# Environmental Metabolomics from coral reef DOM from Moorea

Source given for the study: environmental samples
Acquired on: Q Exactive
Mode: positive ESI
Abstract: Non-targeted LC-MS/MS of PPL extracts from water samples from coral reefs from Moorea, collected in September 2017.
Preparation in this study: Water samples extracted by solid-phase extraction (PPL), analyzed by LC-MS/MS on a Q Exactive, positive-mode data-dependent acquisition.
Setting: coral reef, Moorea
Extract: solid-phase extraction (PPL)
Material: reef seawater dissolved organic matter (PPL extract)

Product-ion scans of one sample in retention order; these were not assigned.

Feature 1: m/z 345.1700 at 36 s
mass/charge | Relative intensity
80.9481 | 9
164.9204 | 100
166.9158 | 15
224.8769 | 8
280.8856 | 4
306.8520 | 32
308.8483 | 9
345.1677 | 45

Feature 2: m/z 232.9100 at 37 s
mass/charge | Relative intensity
120.9268 | 10
130.0868 | 3
138.9372 | 8
145.0652 | 3
145.1012 | 4
150.9372 | 5
156.9478 | 6
159.1170 | 3
168.9479 | 20
173.0599 | 3
186.9585 | 100
187.1116 | 3
187.1482 | 3
188.0426 | 6
204.9692 | 67
209.9745 | 15
215.1077 | 4
227.9855 | 8

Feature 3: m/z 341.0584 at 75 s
mass/charge | Relative intensity
83.0495 | 5
111.0442 | 100
195.0000 | 3
209.1044 | 3
251.0261 | 13
323.1253 | 4
341.0585 | 27

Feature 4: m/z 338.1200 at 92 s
mass/charge | Relative intensity
84.0812 | 2
95.0609 | 2
96.0684 | 4
107.0496 | 1
112.0219 | 2
127.0328 | 2
129.0190 | 2
129.0481 | 8
141.0485 | 6
153.0478 | 4
169.0685 | 3
170.0750 | 65
214.0657 | 3
243.1395 | 2
294.1264 | 14
320.1221 | 2
321.1095 | 2
338.1194 | 100

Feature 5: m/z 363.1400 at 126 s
mass/charge | Relative intensity
84.0810 | 3
86.0351 | 83
86.0965 | 5
101.0600 | 2
111.0554 | 3
113.0711 | 2
232.1098 | 2
260.1031 | 20
278.1138 | 100
304.0928 | 45

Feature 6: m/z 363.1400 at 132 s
mass/charge | Relative intensity
84.0447 | 2
84.0809 | 3
86.0351 | 79
86.0965 | 2
101.0600 | 6
107.0496 | 2
111.0555 | 3
113.0710 | 2
232.1087 | 3
260.1032 | 19
278.1137 | 100
304.0927 | 42
345.1100 | 2

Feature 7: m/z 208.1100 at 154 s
mass/charge | Relative intensity
120.0723 | 3
121.0754 | 5
135.0910 | 3
146.0882 | 3
147.0637 | 12
147.0910 | 9
148.0669 | 18
149.0704 | 46
161.0989 | 2
162.1024 | 6
173.0705 | 4
190.1229 | 3
191.0810 | 100

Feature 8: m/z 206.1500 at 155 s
mass/charge | Relative intensity
118.0657 | 2
119.0686 | 7
121.1012 | 3
132.0444 | 5
133.0842 | 4
145.0843 | 11
146.0602 | 13
147.0635 | 63
160.0954 | 7
171.0635 | 5
178.0500 | 88
189.0741 | 100

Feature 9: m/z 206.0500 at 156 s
mass/charge | Relative intensity
119.0685 | 5
121.1012 | 3
132.0444 | 5
133.0842 | 3
145.0843 | 8
146.0601 | 9
147.0635 | 47
160.0953 | 5
171.0636 | 3
178.0500 | 100
189.0741 | 72

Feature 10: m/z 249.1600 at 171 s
mass/charge | Relative intensity
188.0944 | 4
203.1182 | 7
216.0897 | 8
231.1131 | 100
249.1574 | 71

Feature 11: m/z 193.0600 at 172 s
mass/charge | Relative intensity
137.0823 | 2
164.0619 | 40
165.0652 | 89
175.1235 | 2
193.0602 | 100

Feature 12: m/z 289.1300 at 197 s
mass/charge | Relative intensity
182.0838 | 3
197.1074 | 5
210.0789 | 4
225.1024 | 4
243.1129 | 3
245.1285 | 22
253.0971 | 2
271.1077 | 100

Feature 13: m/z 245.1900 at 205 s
mass/charge | Relative intensity
86.0966 | 100
132.1020 | 3
184.0997 | 3
199.1234 | 3
201.1388 | 4
227.1183 | 19
245.1861 | 5

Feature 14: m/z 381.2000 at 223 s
mass/charge | Relative intensity
214.1101 | 5
215.1183 | 4
228.0875 | 4
240.1259 | 10
241.0971 | 2
241.1337 | 8
242.1051 | 40
243.0887 | 2
243.1127 | 31
244.0912 | 8
245.0944 | 16
245.1283 | 6
246.0974 | 15
247.1010 | 21
255.1130 | 4
271.1440 | 6
273.1233 | 29
289.1545 | 71
291.1338 | 100
321.1809 | 56
349.1763 | 14
363.1500 | 4
381.2002 | 3

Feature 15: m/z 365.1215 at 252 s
mass/charge | Relative intensity
86.0967 | 2
107.0493 | 2
148.0759 | 3
166.0866 | 5
194.0815 | 10
239.0684 | 4
241.0967 | 2
245.0929 | 13
259.1075 | 4
263.1030 | 8
271.0940 | 25
273.0866 | 3
283.0578 | 100
287.1023 | 8
287.1380 | 4
291.0976 | 4
301.1162 | 3
305.1132 | 35
315.0897 | 6
315.1339 | 3
323.1243 | 12
333.1028 | 15
333.1457 | 5
347.1205 | 4
347.1591 | 3

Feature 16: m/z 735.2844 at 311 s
mass/charge | Relative intensity
86.0966 | 3
125.0962 | 14
126.0994 | 4
127.1034 | 4
154.1231 | 2
155.1263 | 2
182.1183 | 15
183.1213 | 3
184.1250 | 7
185.1274 | 2
186.1317 | 3
307.1326 | 2
309.1382 | 3
315.0842 | 4
347.1106 | 74
379.1371 | 100
379.1763 | 4
685.2648 | 2

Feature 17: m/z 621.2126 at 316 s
mass/charge | Relative intensity
86.0967 | 4
113.0597 | 4
189.0910 | 3
244.1198 | 4
245.1294 | 5
275.1397 | 5
329.1136 | 9
329.1503 | 9
355.1682 | 4
383.1605 | 5
415.1870 | 63
421.1760 | 4
427.1491 | 4
451.1840 | 4
451.2276 | 4
453.2040 | 7
459.1781 | 5
479.2192 | 6
481.1816 | 4
493.1453 | 4
495.2170 | 10
499.1910 | 4
509.2430 | 4
510.2326 | 5
511.2445 | 100
523.2091 | 9
527.1822 | 18
541.2001 | 8
543.1809 | 6
553.1641 | 5
555.2339 | 10
559.2120 | 80
571.1749 | 49
577.2213 | 16
585.1907 | 10
603.1994 | 17

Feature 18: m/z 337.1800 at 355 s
mass/charge | Relative intensity
97.0648 | 5
105.0698 | 4
107.0494 | 10
107.0858 | 4
109.0649 | 4
143.0857 | 4
145.1016 | 5
157.1019 | 5
159.0810 | 6
161.0958 | 4
164.0707 | 9
173.0966 | 4
199.1120 | 5
203.1071 | 4
213.1282 | 6
217.1213 | 4
227.1072 | 4
231.1014 | 4
231.1395 | 4
232.1341 | 4
241.1232 | 5
245.0918 | 4
245.1187 | 4
259.1412 | 8
260.1284 | 28
273.1151 | 4
273.1492 | 5
287.1402 | 13
288.1233 | 100
291.1601 | 5
301.1438 | 5
305.1118 | 6
305.1479 | 10
319.1183 | 4
319.1570 | 11
320.1496 | 59

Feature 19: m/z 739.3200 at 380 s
mass/charge | Relative intensity
86.0966 | 3
107.0494 | 9
136.0757 | 4
138.0552 | 4
164.0708 | 4
180.0658 | 3
241.0980 | 4
242.1055 | 11
243.1137 | 10
244.1197 | 3
245.1271 | 3
255.1141 | 8
257.1295 | 9
273.1242 | 9
283.1076 | 5
287.1385 | 13
291.1337 | 20
303.1321 | 3
305.1504 | 25
307.1074 | 3
311.1032 | 4
312.1194 | 8
315.1343 | 18
339.1354 | 4
355.1281 | 17
359.1618 | 3
367.1300 | 11
383.1258 | 4
385.1388 | 22
447.1914 | 5
639.2459 | 11
657.2513 | 9
675.2668 | 100
689.2770 | 3
707.2973 | 15
739.3127 | 5

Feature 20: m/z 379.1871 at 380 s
mass/charge | Relative intensity
210.0915 | 3
212.1086 | 3
227.1187 | 6
238.0865 | 2
240.0876 | 3
241.0975 | 43
255.1130 | 81
283.1078 | 100
315.1337 | 54
347.1605 | 5

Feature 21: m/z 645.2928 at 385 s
mass/charge | Relative intensity
256.1207 | 2
284.1161 | 3
285.1235 | 23
299.1390 | 17
300.1469 | 17
613.2668 | 100
645.2935 | 23

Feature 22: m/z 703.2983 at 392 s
mass/charge | Relative intensity
256.1222 | 3
269.0974 | 3
271.1486 | 3
284.1198 | 3
285.1235 | 34
287.1439 | 3
299.1389 | 19
300.1468 | 19
671.2722 | 100
703.2974 | 25

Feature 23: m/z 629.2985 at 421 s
mass/charge | Relative intensity
107.0494 | 3
201.1026 | 4
240.1257 | 3
241.1337 | 2
255.1125 | 10
269.1285 | 22
270.1363 | 11
508.2145 | 6
569.2744 | 3
597.2723 | 100
629.3035 | 25

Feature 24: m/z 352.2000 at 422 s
mass/charge | Relative intensity
101.0234 | 5
111.0078 | 3
119.0340 | 2
129.0183 | 91
139.0027 | 5
143.0341 | 53
157.0134 | 5
161.0447 | 2
171.0289 | 11
183.0654 | 4
185.0810 | 100
203.0915 | 7
215.0913 | 2
217.1073 | 37
260.1390 | 3
263.1124 | 4
288.1326 | 3
299.1485 | 11
317.1595 | 21
320.1556 | 2

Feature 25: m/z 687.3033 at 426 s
mass/charge | Relative intensity
107.0493 | 2
201.1039 | 4
240.1270 | 4
241.1337 | 4
255.1130 | 20
266.1387 | 4
269.1289 | 36
270.1365 | 13
371.1312 | 4
446.2304 | 6
655.2778 | 100
687.3024 | 37

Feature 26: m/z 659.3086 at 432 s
mass/charge | Relative intensity
256.1214 | 3
269.0926 | 3
284.1153 | 3
285.1235 | 15
299.1391 | 24
300.1471 | 10
311.1248 | 3
627.2827 | 100
659.3103 | 20

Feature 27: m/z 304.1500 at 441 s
mass/charge | Relative intensity
147.0439 | 19
149.0596 | 13
155.0853 | 3
195.1168 | 4
197.0960 | 4
197.1323 | 18
207.1167 | 4
208.0881 | 5
223.1117 | 100
225.1272 | 50
241.1221 | 34
251.1063 | 4
269.1168 | 70
287.1272 | 62
304.1536 | 5

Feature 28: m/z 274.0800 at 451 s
mass/charge | Relative intensity
81.0701 | 2
90.0551 | 2
105.0700 | 5
107.0491 | 2
115.0390 | 2
119.0854 | 3
133.0646 | 3
147.0804 | 7
151.0757 | 3
165.0907 | 7
168.0215 | 2
175.0755 | 6
179.1065 | 7
182.0368 | 11
183.0448 | 26
184.0526 | 4
186.0319 | 7
193.0866 | 5
197.0600 | 3
197.1170 | 2
198.0317 | 5
199.0395 | 20
201.0548 | 11
207.1017 | 13
214.0633 | 87
225.1121 | 6
228.0782 | 7
239.1071 | 3
239.9615 | 3
240.9691 | 12
241.0496 | 3
242.0803 | 4
255.9928 | 2
256.0736 | 100
257.1386 | 3
274.0835 | 38

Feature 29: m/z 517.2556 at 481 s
mass/charge | Relative intensity
81.0702 | 3
95.0858 | 3
107.0492 | 4
122.0606 | 3
163.0867 | 9
164.0705 | 5
189.0907 | 10
191.0817 | 30
217.0978 | 6
231.1019 | 10
238.1082 | 7
271.1087 | 3
311.1375 | 4
321.1609 | 4
322.1711 | 3
325.1217 | 3
332.1653 | 3
333.1521 | 3
343.1662 | 3
349.1548 | 7
351.1362 | 3
360.1595 | 4
364.1922 | 3
367.1667 | 3
375.1695 | 5
378.1713 | 4
392.1869 | 9
393.1446 | 3
393.1873 | 4
403.1663 | 7
407.1979 | 3
421.1766 | 28
435.1902 | 7
453.2025 | 54
485.2296 | 100
517.2561 | 81

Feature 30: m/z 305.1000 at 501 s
mass/charge | Relative intensity
119.0492 | 2
129.0183 | 3
137.0598 | 12
147.0441 | 100
148.0474 | 76
149.0597 | 8
150.0631 | 8
157.0649 | 4
173.0598 | 3
174.0632 | 4
185.0598 | 2
209.0918 | 2
223.1120 | 8
224.1153 | 68
241.1224 | 8
242.1258 | 73
245.0810 | 3
252.1100 | 3
270.1205 | 34
287.1281 | 3
288.1310 | 98

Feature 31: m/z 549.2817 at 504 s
mass/charge | Relative intensity
95.0493 | 4
101.0602 | 4
107.0494 | 18
124.0760 | 4
135.0806 | 4
145.1013 | 4
161.0962 | 4
162.0547 | 4
165.0657 | 31
169.0496 | 4
175.1123 | 4
189.0917 | 11
231.1005 | 18
281.1284 | 4
318.1157 | 4
325.1192 | 4
325.1545 | 28
335.1378 | 4
363.1384 | 5
366.1718 | 16
367.1649 | 6
377.1505 | 5
381.1806 | 4
381.8974 | 29
382.8984 | 10
395.1627 | 18
427.1894 | 31
459.2126 | 100
467.0827 | 15
481.9148 | 6
485.2299 | 6
491.2405 | 22
505.2201 | 4
517.2615 | 20
531.1099 | 10
549.2852 | 59

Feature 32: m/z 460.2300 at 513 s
mass/charge | Relative intensity
97.0649 | 66
157.1013 | 3
185.0966 | 3
187.1120 | 7
213.0916 | 3
227.1071 | 13
229.1230 | 7
255.1018 | 4
257.1179 | 3
258.1126 | 3
259.1331 | 39
272.1284 | 4
282.1125 | 4
283.1693 | 4
284.0916 | 4
287.1277 | 7
291.1599 | 5
297.1841 | 3
300.1228 | 11
314.1386 | 9
316.1180 | 6
325.1801 | 5
332.1493 | 9
342.1707 | 5
350.1758 | 3
354.1708 | 6
355.1910 | 6
357.2070 | 5
368.1865 | 5
378.1707 | 4
383.1873 | 4
396.1811 | 19
400.2133 | 3
410.1962 | 3
428.2074 | 100
460.2358 | 9

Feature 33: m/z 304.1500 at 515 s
mass/charge | Relative intensity
113.0598 | 61
147.0442 | 100
149.0599 | 36
173.0599 | 11
195.1172 | 3
197.0962 | 3
197.1327 | 3
208.0886 | 7
223.1122 | 87
225.1277 | 4
241.1226 | 24
269.1172 | 28
287.1277 | 55

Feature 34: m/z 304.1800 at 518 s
mass/charge | Relative intensity
113.0598 | 48
147.0442 | 100
149.0598 | 26
173.0598 | 8
195.1171 | 2
197.0963 | 2
197.1327 | 3
208.0885 | 5
223.1121 | 71
225.1277 | 9
241.1225 | 25
269.1172 | 27
287.1277 | 45

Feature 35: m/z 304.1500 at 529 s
mass/charge | Relative intensity
147.0441 | 100
149.0597 | 20
173.0598 | 9
208.0884 | 7
223.1119 | 79
241.1224 | 25
269.1171 | 25
287.1276 | 43

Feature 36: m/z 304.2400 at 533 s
mass/charge | Relative intensity
81.0702 | 2
90.0551 | 14
91.0586 | 6
147.0442 | 55
149.0599 | 26
165.1552 | 4
173.0598 | 3
183.1652 | 3
195.1170 | 3
197.1328 | 4
208.0885 | 8
223.1121 | 100
225.1277 | 6
241.1225 | 31
251.1067 | 3
269.1174 | 27
272.0954 | 4
287.1277 | 32

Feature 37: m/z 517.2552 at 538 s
mass/charge | Relative intensity
163.0868 | 19
164.0706 | 2
189.0910 | 16
191.0817 | 51
217.0978 | 3
223.1083 | 4
231.1018 | 21
290.1546 | 4
311.1389 | 3
322.1797 | 3
332.1645 | 4
333.1557 | 3
350.1755 | 3
351.1343 | 3
360.1599 | 4
361.1555 | 4
364.1912 | 7
365.1452 | 2
375.1710 | 4
379.1632 | 3
383.1599 | 2
392.1862 | 22
393.1820 | 6
403.1657 | 13
407.1972 | 6
421.1760 | 29
424.2116 | 3
425.2077 | 3
435.1920 | 11
453.2026 | 66
467.2198 | 4
485.2289 | 100
517.2551 | 61

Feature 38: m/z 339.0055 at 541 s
mass/charge | Relative intensity
144.0572 | 3
169.0650 | 13
170.0728 | 100
171.0809 | 8
172.0789 | 4
180.0571 | 5
181.0652 | 3
184.0520 | 5
185.0598 | 3
186.9577 | 6
197.0599 | 8
198.0677 | 74
199.0760 | 5
200.0728 | 3
224.9734 | 2
226.0628 | 8
226.9529 | 3
229.0866 | 3
229.1218 | 2
230.0938 | 2
236.9734 | 6
250.9890 | 21
258.0888 | 52
260.0950 | 4
260.9734 | 5
264.9679 | 2
278.9839 | 50
306.9789 | 2
339.0058 | 34

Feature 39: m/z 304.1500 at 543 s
mass/charge | Relative intensity
81.0701 | 3
147.0443 | 87
149.0599 | 21
161.0596 | 2
173.0599 | 6
195.1172 | 3
197.1326 | 5
208.0886 | 8
223.1122 | 100
225.1277 | 5
241.1226 | 41
251.1065 | 5
269.1173 | 27
287.1277 | 48

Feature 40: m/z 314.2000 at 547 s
mass/charge | Relative intensity
112.0759 | 3
139.0028 | 11
140.0708 | 3
147.0444 | 3
157.0135 | 13
166.0501 | 9
184.0607 | 30
223.1124 | 3
240.1234 | 100
